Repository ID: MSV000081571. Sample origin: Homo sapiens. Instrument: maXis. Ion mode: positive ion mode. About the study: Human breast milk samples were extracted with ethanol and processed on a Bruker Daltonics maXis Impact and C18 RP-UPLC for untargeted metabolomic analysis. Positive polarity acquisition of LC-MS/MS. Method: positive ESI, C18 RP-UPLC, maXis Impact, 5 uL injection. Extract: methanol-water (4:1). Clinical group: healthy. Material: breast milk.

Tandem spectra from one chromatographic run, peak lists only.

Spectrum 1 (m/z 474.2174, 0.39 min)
253.019(25)
206.059(24)
200.051(30)
163.058(111)
145.048(28)
134.045(27)
133.104(87)
132.102(999)
132.067(72)
130.038(29)
127.038(60)
116.031(21)
91.042(32)
86.098(428)
85.036(23)

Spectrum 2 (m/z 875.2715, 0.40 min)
533.658(59)
533.156(137)
364.094(21)
363.098(72)
362.096(999)
353.090(72)

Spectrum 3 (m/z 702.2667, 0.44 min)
365.106(89)
363.099(31)
362.096(999)
353.090(150)
344.086(31)
343.122(49)
325.112(153)
281.070(50)
272.064(89)
263.061(22)
191.038(25)
164.064(22)
163.060(306)
145.049(122)
127.037(27)

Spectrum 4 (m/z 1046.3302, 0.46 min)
534.157(50)
533.657(173)
533.155(395)
365.104(192)
363.098(55)
362.097(999)
353.093(21)
343.124(22)
325.114(57)

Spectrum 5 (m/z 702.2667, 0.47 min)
365.104(123)
363.100(53)
362.096(999)
353.092(141)
344.086(38)
343.122(36)
325.113(95)
281.070(92)
272.066(110)
263.057(24)
200.046(26)
191.040(27)
164.064(26)
163.060(347)
145.050(99)
127.038(45)

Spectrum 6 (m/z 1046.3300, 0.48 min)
534.158(63)
533.657(198)
533.154(440)
366.112(20)
365.107(150)
364.096(21)
363.098(90)
362.097(999)
353.088(28)
325.114(29)
163.061(38)

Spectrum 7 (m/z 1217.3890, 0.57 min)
876.283(41)
705.211(29)
704.711(67)
704.212(30)
535.154(46)
534.654(34)
534.158(199)
533.655(334)
533.152(973)
381.079(21)
366.134(64)
365.103(122)
364.086(23)
363.098(96)
362.096(999)
360.149(46)
343.119(73)
325.110(57)

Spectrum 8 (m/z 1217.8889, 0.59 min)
877.282(22)
876.282(23)
705.722(24)
705.216(21)
704.718(29)
704.208(38)
535.160(28)
534.159(100)
533.653(307)
533.154(768)
514.142(21)
366.110(30)
365.102(102)
364.095(41)
363.096(77)
362.096(999)
360.150(26)
343.125(29)
163.059(45)

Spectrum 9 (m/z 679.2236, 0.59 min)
622.041(33)
508.163(33)
367.107(32)
366.111(118)
365.105(999)
362.103(27)
337.105(105)

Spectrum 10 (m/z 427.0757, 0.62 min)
308.040(71)
297.056(73)
279.039(999)
262.034(198)
261.028(641)
255.046(67)
254.064(67)
237.033(106)
219.019(214)
216.015(66)
201.008(115)
200.041(123)
195.018(181)
191.040(109)
189.006(98)
185.012(82)
179.023(167)
177.003(153)
170.993(169)
169.014(66)
158.998(226)
146.971(65)

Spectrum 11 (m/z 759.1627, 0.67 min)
687.108(60)
606.160(133)
603.146(298)
543.115(62)
484.112(126)
483.107(999)
441.087(121)
437.057(155)
436.063(91)
435.058(622)
420.683(84)
419.039(124)
417.046(573)
393.073(78)
381.100(69)
365.104(130)
362.097(75)
357.034(85)
321.051(634)
281.042(69)
279.038(458)
261.029(345)

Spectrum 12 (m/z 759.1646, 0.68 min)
607.136(67)
604.143(184)
603.152(218)
485.100(77)
484.107(190)
483.099(999)
438.068(80)
437.051(158)
435.056(480)
419.045(109)
417.049(414)
397.039(80)
393.064(117)
365.106(156)
353.092(81)
333.060(70)
321.048(604)
280.040(98)
279.081(80)
279.040(416)
276.999(74)
261.027(485)

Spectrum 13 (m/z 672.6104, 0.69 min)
622.039(73)
483.098(147)
393.091(74)
381.062(92)
365.108(144)
362.095(999)
354.085(133)
353.088(266)
346.024(110)
332.089(71)
321.718(80)
321.050(232)
281.068(316)
279.043(113)
272.066(318)
264.063(119)
263.066(193)
261.025(253)
251.062(115)
200.043(167)
191.037(169)
155.035(72)

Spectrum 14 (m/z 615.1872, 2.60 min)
595.107(21)
424.069(23)
353.053(26)
339.107(46)
338.109(284)
337.103(999)
307.081(28)
303.073(21)
302.077(32)
301.070(142)
200.971(21)
198.084(21)

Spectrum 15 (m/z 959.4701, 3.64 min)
887.940(44)
858.903(75)
858.413(55)
835.340(44)
826.379(41)
826.123(41)
809.876(40)
788.116(43)
780.010(50)
751.597(40)
745.425(51)
734.581(51)
466.156(39)
385.242(40)
337.096(80)
287.176(210)
286.175(999)
211.141(197)
197.130(70)
189.124(131)
183.147(131)
171.108(45)

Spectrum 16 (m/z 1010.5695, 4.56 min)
939.539(317)
862.486(280)
729.402(537)
622.388(357)
572.838(292)
572.329(442)
509.308(605)
448.230(357)
426.233(490)
396.223(999)
325.185(701)
298.176(266)
280.165(582)
268.167(208)
252.107(245)
211.144(273)
205.117(418)
197.129(477)
183.148(482)
171.113(251)
169.133(740)
143.116(282)

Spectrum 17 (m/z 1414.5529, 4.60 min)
1414.555(409)
1361.764(172)
1361.536(305)
1361.000(166)
1308.989(254)
1143.653(164)
974.610(184)
862.473(239)
552.316(424)
454.246(189)
453.243(307)
424.296(182)
423.298(507)
395.304(239)
354.174(543)
311.217(187)
310.212(999)
226.115(183)
213.160(719)
211.143(873)
185.166(470)
183.149(606)

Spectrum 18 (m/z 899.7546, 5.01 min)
716.354(286)
697.370(318)
624.368(309)
555.315(169)
511.278(195)
500.281(218)
453.246(225)
440.254(202)
436.256(218)
354.177(241)
340.161(202)
339.200(226)
268.167(192)
245.125(218)
227.178(179)
226.117(999)
211.144(406)
183.151(426)
136.078(217)
129.068(189)
120.079(325)
110.072(212)

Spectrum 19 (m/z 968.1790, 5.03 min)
716.354(132)
598.300(160)
578.300(145)
507.225(127)
470.239(112)
465.215(115)
437.256(111)
436.252(192)
382.244(121)
354.177(236)
339.200(122)
323.170(238)
245.130(147)
226.156(120)
226.117(999)
217.138(142)
211.143(400)
198.122(276)
197.130(240)
183.151(431)
169.132(162)
136.073(149)

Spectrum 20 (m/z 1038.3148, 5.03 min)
776.457(135)
716.349(150)
675.348(158)
599.311(148)
511.282(193)
473.245(175)
470.243(198)
453.243(306)
437.257(226)
436.256(352)
410.242(217)
339.204(238)
323.172(305)
268.166(268)
257.124(158)
245.129(148)
226.117(999)
211.144(442)
198.122(177)
183.147(497)
129.104(370)
115.085(134)

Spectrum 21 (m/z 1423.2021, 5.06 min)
1408.484(289)
1408.317(240)
1408.097(355)
1407.896(251)
1407.798(397)
1407.685(297)
1407.423(260)
1406.785(209)
1406.605(281)
1406.450(236)
1406.317(245)
624.363(268)
598.300(347)
470.242(291)
437.253(220)
436.255(574)
227.122(251)
226.118(999)
211.149(245)
183.148(325)
129.101(351)
86.096(213)

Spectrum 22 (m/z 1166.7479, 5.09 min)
946.528(166)
862.472(178)
753.435(190)
697.368(297)
640.879(191)
624.368(292)
598.300(313)
572.332(211)
511.301(306)
487.273(165)
470.243(183)
436.257(409)
422.240(174)
339.202(189)
323.170(426)
309.156(238)
227.120(247)
226.118(999)
212.145(218)
211.144(402)
198.122(176)
183.149(783)

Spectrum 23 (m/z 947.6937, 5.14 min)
697.358(204)
563.303(158)
549.298(159)
480.308(162)
436.254(250)
356.187(156)
354.178(199)
340.158(159)
327.168(162)
324.173(183)
252.112(188)
233.125(211)
226.150(261)
226.117(999)
211.143(499)
205.117(181)
200.140(161)
198.124(272)
197.126(157)
183.148(351)
171.151(156)
129.101(184)

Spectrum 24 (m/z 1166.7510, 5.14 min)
1059.609(181)
1016.062(156)
903.255(222)
893.979(144)
862.479(181)
697.379(261)
640.381(168)
624.363(143)
511.275(154)
437.257(146)
436.259(292)
323.166(148)
322.191(149)
230.111(186)
227.125(137)
226.118(999)
212.144(132)
211.142(245)
203.120(135)
198.125(198)
183.151(281)
169.130(175)

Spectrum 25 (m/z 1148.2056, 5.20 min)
1143.645(216)
1059.620(350)
862.479(271)
697.366(230)
624.366(342)
598.300(345)
533.313(239)
511.280(316)
440.255(226)
436.256(367)
324.229(281)
323.169(261)
260.106(248)
245.129(227)
226.150(257)
226.119(999)
211.142(521)
203.121(449)
198.124(373)
197.127(337)
183.149(859)
155.118(241)

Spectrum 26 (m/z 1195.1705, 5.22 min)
1143.663(475)
1060.629(285)
1059.627(294)
946.527(224)
862.483(297)
624.369(251)
598.295(425)
511.288(317)
440.250(478)
436.255(561)
422.239(221)
408.223(245)
399.224(626)
381.208(631)
371.231(313)
342.178(277)
339.196(294)
286.141(723)
268.130(581)
226.118(999)
211.143(751)
183.149(711)

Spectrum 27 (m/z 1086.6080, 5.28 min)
905.486(178)
862.489(198)
845.416(187)
663.390(202)
624.369(336)
598.296(200)
533.317(182)
511.286(192)
507.217(194)
436.251(322)
399.225(254)
381.213(272)
371.225(274)
325.229(171)
323.170(271)
286.140(517)
268.128(295)
226.119(999)
211.145(309)
197.126(200)
183.151(359)
169.135(225)

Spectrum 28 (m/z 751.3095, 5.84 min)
703.913(53)
693.012(60)
622.027(142)
602.011(104)
537.604(58)
533.047(60)
489.027(57)
447.164(52)
438.200(409)
437.193(999)
428.890(63)
408.916(69)
386.953(60)
370.024(82)
368.930(81)
346.045(55)
343.862(58)
303.132(73)
233.984(52)
230.937(77)
129.054(99)
95.088(71)

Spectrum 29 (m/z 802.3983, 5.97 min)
784.385(44)
766.376(57)
622.322(43)
605.319(72)
604.326(92)
588.316(44)
586.316(122)
557.302(262)
556.304(853)
539.290(83)
538.290(295)
338.276(177)
337.273(999)
318.995(46)
294.075(93)
250.051(58)
220.036(183)
188.092(145)
170.088(51)
152.071(293)
140.071(133)
122.060(79)

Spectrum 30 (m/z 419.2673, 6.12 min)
401.248(29)
395.054(32)
379.033(26)
378.195(25)
357.243(28)
341.227(30)
339.233(24)
325.852(25)
304.065(24)
283.144(98)
267.138(41)
266.134(29)
265.331(27)
265.133(999)
256.014(27)
247.120(505)
229.109(178)
211.097(118)
195.016(27)
151.009(50)
134.069(29)
120.104(32)

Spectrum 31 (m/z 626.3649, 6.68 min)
624.036(282)
623.033(999)
622.032(61)
572.336(25)
559.038(27)
542.004(33)
541.009(212)
540.008(34)
511.334(21)
495.994(25)
456.975(24)
352.192(22)
351.974(31)
340.297(28)
339.288(96)
329.968(21)
319.088(22)
312.964(21)
271.006(23)
154.081(41)
147.085(24)
136.076(58)

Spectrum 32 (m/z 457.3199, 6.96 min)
311.173(52)
298.168(28)
295.165(26)
294.167(43)
293.163(410)
293.121(21)
277.183(51)
277.154(22)
276.158(157)
275.153(999)
258.147(31)
257.140(183)
239.131(108)

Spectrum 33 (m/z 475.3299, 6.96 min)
473.337(23)
459.326(23)
457.322(39)
413.176(24)
352.757(26)
318.990(44)
311.185(29)
294.164(103)
293.165(461)
277.190(23)
277.153(34)
276.155(141)
275.153(999)
275.041(23)
257.140(151)
240.128(28)
239.131(165)
235.950(23)
210.930(23)
186.976(33)
177.005(22)
109.093(32)

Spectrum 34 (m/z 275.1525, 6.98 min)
275.152(999)
273.071(26)
257.143(353)
239.133(277)
227.096(30)
223.158(29)
215.093(48)
205.224(26)
204.790(27)
203.057(34)
187.040(31)
186.022(27)
171.120(29)
159.080(35)
152.081(33)
151.025(35)
149.030(29)
146.073(26)
136.110(30)
128.986(35)
116.982(37)
111.014(30)

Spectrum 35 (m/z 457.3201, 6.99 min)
421.207(41)
358.058(52)
353.201(47)
337.211(61)
294.165(74)
293.164(476)
277.034(38)
276.165(76)
275.153(999)
267.986(41)
265.108(41)
258.141(67)
257.144(72)
257.101(39)
241.164(38)
240.130(67)
239.132(126)
238.027(37)
198.999(46)
193.989(48)
170.996(45)
152.069(39)

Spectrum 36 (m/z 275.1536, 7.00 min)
275.153(999)
273.174(33)
269.005(24)
259.176(26)
257.139(385)
240.128(33)
239.131(251)
231.079(33)
203.139(34)
197.030(30)
195.044(26)
182.025(27)
164.984(28)
160.988(26)
155.080(33)
149.034(33)
119.088(35)
102.093(45)
98.074(38)
85.102(33)

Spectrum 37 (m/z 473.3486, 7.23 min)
378.227(75)
377.221(534)
360.218(105)
359.207(520)
339.206(98)
331.229(63)
322.727(240)
322.226(626)
321.194(226)
304.186(148)
303.184(999)
285.243(129)
285.175(356)
267.162(265)
223.048(935)
217.127(349)
167.023(409)
149.012(275)
131.003(264)
121.033(61)
112.027(159)
95.088(91)

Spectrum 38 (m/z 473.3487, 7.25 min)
473.346(474)
377.218(434)
359.212(627)
322.721(85)
322.222(436)
321.198(196)
304.187(135)
303.185(999)
286.175(117)
285.245(221)
285.169(316)
267.162(287)
226.127(150)
223.049(562)
217.128(200)
170.044(109)
167.022(200)
149.011(259)
130.999(131)
112.027(340)
82.980(78)
81.071(75)

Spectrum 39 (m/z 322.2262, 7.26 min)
307.190(71)
304.188(91)
303.184(999)
301.168(135)
299.113(68)
286.241(63)
285.241(87)
285.170(387)
279.103(58)
267.159(118)
265.243(64)
265.143(61)
223.074(75)
223.048(258)
216.143(73)
213.997(78)
167.022(401)
158.061(88)
149.012(219)
137.009(62)
131.003(63)
95.086(216)

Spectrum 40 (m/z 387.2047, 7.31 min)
385.302(117)
339.212(63)
333.854(56)
325.246(55)
323.120(57)
321.199(125)
311.195(59)
305.210(63)
304.192(54)
303.281(72)
303.185(999)
302.683(57)
285.173(270)
268.159(74)
267.165(168)
262.155(57)
165.000(54)
162.005(66)
150.958(73)
149.015(114)
135.952(74)
135.110(70)

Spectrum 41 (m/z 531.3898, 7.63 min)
531.385(999)
528.322(40)
432.787(41)
420.136(59)
406.284(49)
387.320(40)
374.761(72)
374.261(52)
355.252(83)
338.207(62)
337.206(152)
322.910(47)
319.221(50)
260.991(58)
251.052(61)
237.022(49)
224.133(44)
197.116(49)
196.125(50)
171.106(76)
171.010(46)
147.120(43)

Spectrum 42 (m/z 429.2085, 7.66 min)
356.215(82)
355.214(78)
342.187(30)
338.214(186)
338.159(33)
337.205(999)
335.207(40)
321.200(34)
320.193(74)
319.194(364)
274.270(31)
246.057(31)
243.112(30)
237.069(35)
194.984(43)
191.108(36)
167.028(36)
164.948(43)
151.982(31)
139.003(36)
133.017(41)
124.087(35)

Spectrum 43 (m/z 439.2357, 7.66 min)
418.820(45)
393.228(49)
357.243(46)
356.220(57)
355.223(141)
347.722(46)
338.294(46)
338.202(188)
337.206(999)
335.155(55)
319.195(444)
317.179(60)
229.051(45)
216.973(55)
209.081(46)
202.114(48)
190.961(51)
185.093(50)
184.104(48)
172.992(56)
169.034(48)
131.007(68)

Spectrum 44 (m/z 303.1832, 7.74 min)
303.184(999)
287.192(29)
285.174(359)
269.192(28)
268.176(35)
267.164(299)
237.149(31)
221.125(38)
219.066(32)
198.145(28)
198.096(28)
197.134(28)
169.052(26)
161.059(36)
147.001(31)
145.098(27)
135.925(33)
104.059(28)

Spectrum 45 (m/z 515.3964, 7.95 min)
405.249(133)
388.242(154)
387.242(500)
351.265(115)
350.761(286)
350.258(562)
349.225(166)
332.220(107)
331.214(999)
313.274(162)
313.204(508)
295.194(251)
240.149(67)
239.238(79)
231.142(593)
224.050(49)
223.048(910)
194.121(46)
167.023(176)
149.012(235)
131.001(222)
112.026(247)

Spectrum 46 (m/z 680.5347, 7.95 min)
387.241(28)
354.269(87)
353.266(999)
351.261(36)
350.758(104)
350.258(237)
331.213(21)
231.142(86)

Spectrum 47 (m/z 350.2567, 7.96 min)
333.229(77)
332.218(226)
331.218(999)
314.277(105)
314.204(83)
313.274(428)
313.209(685)
295.194(385)
275.258(88)
239.232(63)
223.080(103)
223.047(622)
221.231(78)
175.024(65)
167.022(267)
149.012(452)
131.002(209)
119.002(72)
112.988(125)
112.028(236)
109.102(186)
95.084(63)

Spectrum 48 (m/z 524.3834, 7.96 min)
479.257(239)
461.239(277)
407.210(360)
405.215(999)
404.217(164)
403.212(517)
387.203(231)
346.191(181)
314.283(177)
314.171(169)
313.272(638)
313.165(172)
259.096(160)
243.021(180)
241.022(572)
233.031(237)
209.083(276)
208.996(272)
191.016(155)
177.012(154)
166.988(174)
109.102(269)

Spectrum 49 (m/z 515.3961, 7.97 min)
405.252(512)
388.248(150)
387.243(412)
353.266(76)
351.266(125)
350.764(173)
350.260(936)
349.227(175)
332.219(164)
331.215(999)
314.214(78)
313.271(101)
313.206(644)
295.196(340)
239.239(71)
232.136(82)
231.142(805)
223.049(817)
167.022(578)
149.011(437)
130.999(193)
112.028(271)

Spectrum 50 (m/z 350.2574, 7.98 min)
331.216(999)
327.170(64)
313.276(251)
313.204(251)
295.203(189)
258.047(65)
257.085(62)
231.144(134)
225.050(69)
223.051(132)
171.012(68)
167.071(75)
167.022(114)
163.027(64)
149.012(171)
145.045(60)
137.008(73)
135.980(60)
131.002(158)
112.030(136)
109.100(114)
96.091(79)

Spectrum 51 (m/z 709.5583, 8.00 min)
380.284(206)
379.281(861)
376.275(24)
363.765(29)
363.264(68)
355.271(27)
354.268(181)
353.266(999)
313.277(20)
184.071(128)

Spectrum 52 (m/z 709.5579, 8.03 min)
381.278(54)
380.286(140)
379.282(674)
363.264(34)
355.269(22)
354.271(161)
353.362(21)
353.267(999)
184.073(113)
112.026(20)

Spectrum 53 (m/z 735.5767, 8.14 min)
380.287(221)
379.282(999)
377.146(29)
337.203(21)
213.042(20)
185.077(80)
184.074(368)

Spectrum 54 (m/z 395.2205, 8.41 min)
313.164(316)
203.022(236)
199.021(202)
191.024(220)
191.001(222)
189.005(684)
187.028(186)
185.012(175)
184.988(210)
177.005(565)
176.983(261)
174.990(999)
173.013(338)
170.996(570)
167.033(140)
160.991(154)
158.993(277)
157.016(217)
156.979(214)
144.994(138)
143.000(163)
116.973(226)

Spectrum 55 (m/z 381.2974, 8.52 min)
239.056(218)
217.033(205)
209.087(215)
203.021(564)
201.023(253)
199.026(579)
189.007(999)
187.007(229)
185.010(604)
176.986(330)
174.989(504)
171.029(229)
170.994(506)
169.014(197)
167.036(225)
165.021(230)
157.023(186)
153.021(278)
149.008(207)
142.997(200)
140.995(179)
130.998(201)

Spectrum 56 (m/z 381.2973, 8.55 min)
225.044(152)
203.021(260)
199.025(484)
195.069(230)
191.000(395)
190.004(171)
189.006(924)
187.008(410)
185.011(661)
183.029(160)
181.048(193)
176.985(142)
174.990(999)
171.027(238)
170.996(360)
169.018(148)
167.036(306)
157.014(193)
155.013(209)
143.000(178)
140.987(161)
131.002(207)

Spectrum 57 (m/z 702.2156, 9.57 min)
698.951(87)
429.086(77)
373.077(104)
371.100(100)
364.261(113)
359.027(360)
356.071(149)
355.070(579)
341.019(159)
340.292(113)
339.288(523)
337.276(118)
303.020(93)
299.061(288)
286.009(89)
285.010(209)
281.053(126)
225.041(181)
223.063(261)
184.073(999)
167.056(73)
121.101(78)

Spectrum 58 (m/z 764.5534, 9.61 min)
723.492(87)
627.541(90)
626.513(49)
625.521(129)
623.500(57)
604.545(74)
603.525(69)
439.217(39)
341.307(39)
339.231(35)
258.995(40)
233.179(43)
193.052(36)
185.078(165)
184.073(999)
164.009(182)
163.074(44)
157.121(35)
146.000(33)
117.091(158)
115.080(43)
108.082(53)

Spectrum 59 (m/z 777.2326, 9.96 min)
430.091(125)
429.082(133)
373.083(106)
372.097(112)
371.100(249)
361.019(121)
360.027(111)
359.030(503)
357.071(336)
356.067(399)
355.069(999)
341.017(191)
303.016(90)
301.064(89)
300.064(259)
299.063(454)
285.009(271)
281.051(255)
225.043(260)
224.062(143)
223.063(225)
167.056(165)

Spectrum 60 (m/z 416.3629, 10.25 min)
416.364(350)
192.109(52)
191.106(311)
177.091(58)
176.084(22)
164.084(21)
163.074(37)
152.081(117)
151.075(999)
150.068(244)
137.059(23)
123.081(59)
122.072(37)

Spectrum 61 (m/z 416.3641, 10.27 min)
416.365(268)
205.122(22)
191.107(266)
177.090(83)
164.083(27)
152.080(87)
151.075(999)
150.068(186)
138.066(30)
135.080(34)
123.080(22)
122.073(38)

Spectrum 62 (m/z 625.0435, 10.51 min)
623.032(342)
622.029(999)
558.015(56)
541.010(32)
540.006(136)
477.989(62)
475.992(31)
455.988(31)
415.972(22)
413.976(21)
393.971(45)

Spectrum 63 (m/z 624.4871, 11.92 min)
622.027(999)
558.017(70)
541.003(47)
540.005(164)
530.729(21)
477.985(35)
475.984(67)
455.990(50)
416.965(20)
393.981(38)
357.192(23)
339.179(27)
332.935(20)
313.270(70)
291.933(36)
290.015(23)
274.954(22)
239.246(20)
237.114(27)
191.024(20)
189.009(27)
